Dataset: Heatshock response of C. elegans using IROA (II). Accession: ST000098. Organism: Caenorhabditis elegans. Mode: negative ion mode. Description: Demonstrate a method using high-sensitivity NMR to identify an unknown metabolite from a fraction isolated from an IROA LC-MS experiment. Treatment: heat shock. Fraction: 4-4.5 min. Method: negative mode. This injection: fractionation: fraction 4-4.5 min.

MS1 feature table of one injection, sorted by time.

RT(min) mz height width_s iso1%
10.50 507.252 2.9e4 7 -
10.50 452.308 2.8e4 8 -
10.50 254.859 2.7e4 113 -
10.50 287.113 2.6e4 119 -
10.50 172.069 2.4e4 16 -
10.52 439.264 2.0e5 8 -
10.52 438.261 2.0e5 7 -
10.52 440.268 1.0e5 9 44
10.52 456.321 8.1e4 7 -
10.52 457.325 7.2e4 7 -
10.52 454.314 5.0e4 11 -
10.52 887.480 3.3e4 98 -
10.52 506.248 3.2e4 6 -
10.54 249.149 1.0e5 6 -
10.54 311.185 5.9e4 5 -
10.54 174.001 4.3e4 125 -
10.58 251.132 2.3e4 30 -
10.60 303.036 4.1e4 6 -
10.60 111.009 4.0e4 55 -
10.60 136.015 2.4e4 38 -
10.60 194.988 2.3e4 35 -
10.60 189.077 2.3e4 147 -
10.62 266.102 2.7e5 6 16
10.64 500.277 2.2e5 7 -
10.64 501.280 2.2e5 7 -
10.64 502.283 1.6e5 6 37
10.64 350.968 1.5e5 6 -
10.64 523.353 1.3e5 7 -
10.64 522.350 9.7e4 8 -
10.64 524.356 8.8e4 7 51
10.64 521.347 7.6e4 7 -
10.64 171.139 7.2e4 10 -
10.64 520.344 6.2e4 5 -
10.64 394.975 3.4e4 5 -
10.64 279.163 2.5e4 10 -
10.64 299.918 2.2e4 16 -
10.64 181.071 2.1e4 10 -
10.66 119.036 5.3e4 7 -
10.66 139.003 2.2e4 5 -
10.68 118.005 2.2e4 27 -
